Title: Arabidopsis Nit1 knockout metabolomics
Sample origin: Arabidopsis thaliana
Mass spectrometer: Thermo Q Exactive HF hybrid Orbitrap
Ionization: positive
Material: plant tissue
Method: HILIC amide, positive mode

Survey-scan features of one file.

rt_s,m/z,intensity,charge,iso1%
124,67.054,1.2e6,-,-
125,225.076,2.4e6,1,14
125,95.049,2.0e6,-,-
125,146.060,1.4e6,-,-
125,207.077,1.3e6,-,-
126,88.076,3.1e6,-,-
126,183.065,1.0e6,-,-
126,123.080,9.0e5,-,-
127,130.159,3.1e6,-,-
127,86.060,1.6e6,-,-
127,146.081,1.5e6,-,-
127,165.128,8.0e6,-,-
127,223.133,5.8e6,1,14
127,189.128,5.5e6,1,14
127,183.138,4.5e6,1,11
127,369.191,3.3e6,-,-
127,376.101,2.3e6,1,17
127,388.205,1.6e6,-,-
127,174.055,1.5e6,1,14
127,392.075,1.4e6,1,16
127,92.037,1.3e6,-,-
127,241.107,1.3e6,-,-
127,205.071,1.2e6,-,-
127,335.161,1.1e6,1,30
127,223.097,1.1e6,-,-
127,402.176,9.9e5,1,21
127,220.082,9.4e5,-,-
127,148.076,9.1e5,-,-
128,432.260,2.8e6,1,25
128,136.062,1.1e6,-,-
129,107.086,3.6e6,1,9
129,425.158,1.2e6,1,23
130,387.202,7.3e6,-,-
130,285.097,6.2e6,1,14
130,136.062,5.1e6,-,-
130,526.265,4.3e6,1,28
130,180.087,3.5e6,1,8
130,147.117,3.0e6,-,-
130,149.096,2.6e6,-,-
130,123.081,2.3e6,-,-
130,409.184,2.2e6,-,-
130,167.107,2.0e6,1,12
130,121.101,1.7e6,-,-
130,85.029,1.4e6,-,-
130,105.070,1.3e6,-,-
130,127.039,1.3e6,-,-
130,307.079,9.5e5,-,-
130,179.143,8.7e5,-,-
130,166.131,8.7e5,-,-
130,151.076,8.6e5,-,-
130,155.154,3.7e6,1,10
130,195.062,1.1e6,-,-
131,103.956,2.2e6,-,-
131,121.966,1.7e6,-,-
131,105.954,9.1e5,-,-
131,360.019,1.4e6,-,-
131,393.189,9.6e5,1,21
131,137.096,6.0e6,1,11
131,310.132,1.7e6,-,-
131,74.523,1.6e6,-,-
131,149.133,1.6e6,-,-
131,416.265,1.4e6,1,26
131,135.081,1.2e6,-,-
131,74.524,1.0e6,-,-
131,280.139,9.8e5,-,-
132,163.133,2.2e6,-,-
133,102.055,5.9e6,-,-
133,250.094,8.8e5,-,-
133,350.218,1.5e6,-,-
134,197.118,1.6e6,-,-
134,376.197,1.4e6,-,-
134,207.102,1.1e6,-,-
134,367.216,9.2e5,1,23
134,88.076,3.0e6,-,-
135,268.139,1.0e6,-,-
135,366.213,5.3e6,-,-
135,319.150,3.2e6,1,18
135,385.186,1.6e6,1,21
135,187.133,1.5e6,1,12
135,197.092,1.3e6,-,-
135,169.123,1.2e6,-,-
135,185.092,1.1e6,-,-
135,269.102,8.9e5,-,-
135,266.160,8.6e5,-,-
136,206.066,1.1e6,-,-
136,227.128,9.5e5,-,-
136,182.081,9.2e5,-,-
136,189.040,3.6e6,-,-
136,282.155,1.9e6,1,15
136,142.123,8.7e5,-,-
137,170.118,7.1e6,1,9
137,173.071,5.2e6,1,17
137,188.128,3.4e6,1,9
137,175.148,1.3e6,1,11
137,156.066,1.0e6,-,-
137,380.182,9.3e5,1,19
137,156.102,8.5e5,-,-
137,387.129,8.5e5,1,25
138,158.118,1.1e6,-,-
138,189.076,9.8e5,-,-
139,201.112,8.5e5,-,-
140,431.393,7.6e6,1,26
140,223.133,4.0e6,1,14
140,418.208,3.2e6,1,24
140,239.128,1.8e6,1,11
140,92.037,1.5e6,-,-
140,243.098,1.4e6,1,13
140,345.145,1.3e6,1,22
140,186.076,1.2e6,-,-
140,209.081,9.6e5,-,-
140,146.060,8.8e5,-,-
140,130.159,7.1e6,1,8
141,116.144,1.6e6,-,-
142,103.058,6.2e6,1,6
142,362.145,2.6e6,1,10
142,183.065,2.3e6,1,10
142,290.070,1.9e6,1,14
142,170.081,1.5e6,-,-
142,207.178,1.3e6,-,-
142,184.061,1.0e6,-,-
142,188.092,9.6e5,-,-
142,102.128,7.6e6,-,-
142,121.068,1.3e6,-,-
143,159.095,1.8e6,-,-
143,310.165,1.4e6,-,-
143,122.097,9.3e5,-,-
145,200.103,1.5e6,1,10
146,266.160,1.7e6,1,12
147,149.137,1.6e6,-,-
148,257.102,7.6e6,1,13
148,118.065,5.4e6,-,-
148,155.070,3.5e6,1,10
148,91.054,3.2e6,1,8
148,441.137,2.4e6,1,20
148,109.043,2.4e6,-,-
148,388.201,2.2e6,1,24
148,137.060,2.1e6,-,-
148,368.084,1.6e6,-,-
148,109.046,1.5e6,-,-
148,316.139,1.4e6,-,-
148,419.155,1.3e6,1,20
148,179.070,1.2e6,-,-
148,328.067,9.3e5,-,-
148,464.213,3.8e6,1,27
148,283.118,1.6e6,1,15
148,322.186,1.4e6,-,-
148,310.024,9.1e5,-,-
149,119.053,6.5e6,-,-
149,101.060,9.8e5,-,-
149,100.076,7.3e6,-,-
149,164.074,3.0e6,-,-
149,144.138,1.3e6,-,-
149,431.393,9.6e5,-,-
150,124.087,8.6e5,-,-
150,120.045,3.6e6,-,-
150,105.034,1.0e6,-,-
151,281.160,6.7e6,1,13
151,271.166,5.4e6,1,15
151,302.160,4.0e6,1,15
151,285.097,2.5e6,-,-
151,138.055,1.8e6,1,9
151,101.060,1.7e6,-,-
151,221.117,1.7e6,1,16
151,123.044,1.5e6,-,-
151,161.045,1.5e6,-,-
151,85.029,1.3e6,-,-
151,303.127,1.2e6,-,-
151,112.039,1.1e6,-,-
151,136.062,1.1e6,-,-
151,97.065,1.0e6,-,-
151,369.191,9.9e5,1,26
151,119.107,5.1e6,1,6
152,88.076,2.6e6,-,-
152,239.187,1.2e6,-,-
153,403.362,1.2e6,1,33
153,292.103,6.9e6,1,13
153,127.050,6.1e6,1,6
153,203.158,4.9e6,-,-
153,165.128,4.5e6,-,-
153,116.071,3.2e6,-,-
153,183.138,2.9e6,-,-
153,189.128,2.9e6,1,14
153,107.086,2.5e6,-,-
153,123.081,1.9e6,-,-
153,113.023,1.9e6,-,-
153,147.117,1.8e6,-,-
153,234.134,1.7e6,-,-
153,145.050,1.6e6,-,-
153,149.096,1.5e6,-,-
153,130.050,1.4e6,-,-
153,197.067,1.1e6,-,-
153,275.076,1.1e6,1,19
153,179.143,1.1e6,-,-
153,178.134,1.0e6,-,-
153,121.101,1.0e6,-,-
153,105.070,8.6e5,-,-
153,167.107,1.5e6,-,-
153,406.234,1.4e6,-,-
153,432.260,1.2e6,-,-
154,292.260,2.4e6,-,-
154,100.878,1.6e6,-,-
154,103.400,1.5e6,-,-
154,101.843,1.2e6,-,-
155,405.232,7.1e6,-,-
155,387.202,4.8e6,-,-
155,342.213,2.4e6,1,20
155,161.111,2.3e6,-,-
155,102.411,1.4e6,-,-
155,101.845,1.4e6,-,-
155,409.184,1.0e6,-,-
155,146.118,4.1e6,-,-
155,408.516,1.2e6,-,-
155,61.040,4.9e6,-,-
156,127.050,4.3e6,-,-
156,237.112,4.0e6,1,15
156,375.330,1.8e6,-,-
156,808.303,1.8e6,1,50
156,125.060,1.1e6,-,-
156,191.143,5.7e6,1,16
156,371.207,4.4e6,1,16
156,209.154,4.1e6,1,13
156,359.171,3.7e6,1,18
156,133.101,3.5e6,-,-
156,298.056,2.9e6,1,12
156,88.076,2.6e6,-,-
156,207.077,2.0e6,-,-
156,137.096,1.9e6,-,-
156,366.213,1.7e6,1,23
156,190.108,1.2e6,-,-
157,139.123,1.1e6,-,-
158,81.034,3.2e6,-,-
158,535.182,2.8e6,-,-
158,102.125,2.1e6,-,-
158,189.142,1.2e6,-,-
159,442.171,2.8e6,1,19
159,133.101,2.5e6,-,-
159,176.147,1.4e6,-,-
160,170.081,3.9e6,1,7
160,381.115,2.9e6,-,-
160,284.113,2.9e6,1,12
160,197.118,2.7e6,1,9
160,341.171,2.3e6,1,26
160,346.077,2.1e6,-,-
160,205.123,1.3e6,-,-
160,91.054,1.2e6,-,-
160,178.090,1.1e6,-,-
160,92.037,1.1e6,-,-
160,376.197,1.0e6,-,-
160,262.071,1.0e6,1,22
160,319.150,1.0e6,-,-
160,188.092,9.8e5,-,-
160,385.186,9.6e5,-,-
160,179.070,9.4e5,-,-
160,402.213,8.7e5,1,22
160,142.123,8.5e5,-,-
160,180.087,7.0e6,1,6
160,283.079,4.7e6,1,10
160,288.145,3.9e6,1,13
160,299.053,3.0e6,1,16
160,306.155,1.9e6,-,-
160,69.529,1.5e6,-,-
160,280.103,1.3e6,1,23
160,98.060,1.1e6,-,-
160,201.103,1.1e6,-,-
160,69.531,9.1e5,-,-
160,324.145,8.6e5,-,-
161,83.060,9.8e5,-,-
161,123.092,1.9e6,-,-
161,132.102,1.2e6,-,-
161,135.092,1.5e6,-,-
163,352.151,4.3e6,1,16
163,223.133,3.9e6,1,16
163,103.058,2.8e6,-,-
163,125.108,1.8e6,-,-
163,181.086,1.3e6,1,10
163,183.065,1.1e6,-,-
163,114.055,2.2e6,-,-
163,132.066,1.9e6,-,-
164,266.160,1.4e6,1,11
165,80.134,2.7e6,-,-
166,88.112,3.6e6,-,-
166,131.064,3.3e6,-,-
167,156.138,6.8e6,1,9
167,418.208,4.6e6,1,24
167,192.050,2.2e6,-,-
167,144.138,1.0e6,-,-
167,102.128,4.0e6,-,-
168,322.187,8.8e5,-,-
168,195.161,1.2e6,-,-
169,109.076,1.9e6,-,-
169,132.138,1.6e6,-,-
170,298.186,7.1e6,-,-
170,204.113,4.4e6,-,-
170,281.160,3.5e6,-,-
170,119.107,2.4e6,-,-
170,364.088,2.1e6,-,-
170,282.155,1.4e6,-,-
170,356.171,1.4e6,-,-
170,225.013,1.0e6,-,-
170,153.091,9.1e5,-,-
171,121.076,1.1e6,-,-
171,88.076,2.7e6,-,-
171,161.111,1.4e6,-,-
172,410.114,1.4e6,1,26
172,179.070,1.1e6,-,-
172,181.086,1.8e6,1,8
172,175.039,7.9e6,1,12
172,425.085,7.2e6,1,19
172,147.044,5.6e6,1,10
172,142.098,3.4e6,-,-
172,119.049,3.0e6,-,-
172,91.054,2.8e6,1,11
172,310.150,1.8e6,-,-
172,192.042,1.5e6,-,-
172,97.029,1.5e6,-,-
172,224.068,1.3e6,-,-
172,163.075,1.2e6,-,-
172,199.096,9.8e5,-,-
172,226.007,8.7e5,-,-
173,111.092,4.6e6,1,9
173,193.050,1.1e6,-,-
173,224.150,8.8e5,-,-
173,409.111,7.3e6,-,-
173,598.250,5.6e6,-,-
173,432.187,5.6e6,1,21
173,795.232,2.8e6,1,35
173,101.037,9.4e5,-,-
174,790.277,1.9e6,-,-
174,225.059,1.6e6,-,-
174,366.213,1.0e6,-,-
174,130.123,9.6e5,-,-
174,225.097,9.3e5,-,-
174,207.051,9.3e5,-,-
175,200.092,2.6e6,-,-
175,219.113,2.3e6,-,-
175,265.108,1.2e6,-,-
175,242.103,9.6e5,-,-
177,209.154,8.1e6,1,13
177,406.244,4.0e6,1,23
177,568.240,1.7e6,1,32
177,539.232,1.2e6,-,-
177,207.077,1.0e6,-,-
177,221.048,9.7e5,-,-
177,124.087,1.4e6,-,-
178,95.086,4.1e6,-,-
178,191.143,3.3e6,1,14
178,599.254,1.7e6,-,-
178,371.207,1.3e6,-,-
178,283.079,8.9e5,-,-
178,538.229,4.3e6,-,-
178,342.213,1.5e6,1,16
179,227.164,1.5e6,1,15
179,124.087,1.5e6,-,-
179,346.077,1.4e6,-,-
179,485.166,8.8e5,-,-
179,95.086,6.5e6,-,-
179,81.034,6.1e6,-,-
179,118.065,2.2e6,-,-
179,113.035,1.7e6,1,6
180,88.076,2.7e6,-,-
180,123.081,4.5e6,1,12
180,121.101,1.7e6,1,6
180,198.113,1.3e6,1,17
180,195.065,1.1e6,-,-
181,95.061,5.5e6,1,6
181,119.086,4.2e6,1,11
181,105.070,1.3e6,-,-
181,92.037,1.2e6,-,-
182,141.041,6.1e6,1,6
182,123.081,5.3e6,1,10
182,432.260,4.1e6,1,25
182,179.143,4.0e6,1,15
182,113.060,3.7e6,1,6
182,165.128,2.9e6,1,10
182,425.158,2.7e6,1,23
182,129.102,2.6e6,1,7
182,409.184,2.3e6,1,24
182,151.076,1.8e6,-,-
182,296.171,1.8e6,-,-
182,143.057,1.7e6,-,-
182,147.117,1.6e6,1,6
182,107.086,1.6e6,1,9
182,197.117,1.5e6,-,-
182,369.191,1.3e6,1,16
182,192.069,1.2e6,-,-
182,99.081,1.2e6,-,-
182,114.055,1.1e6,-,-
182,446.275,9.5e5,-,-
182,93.070,9.3e5,-,-
182,151.148,8.8e5,-,-
182,204.114,5.0e6,1,12
183,124.087,2.1e6,1,5
183,445.255,1.2e6,1,22
183,97.076,3.2e6,-,-
183,563.297,2.3e6,1,25
183,232.120,1.1e6,-,-
183,114.092,9.9e5,-,-
184,128.107,2.3e6,-,-
185,148.114,1.0e6,-,-
185,104.399,2.1e6,-,-
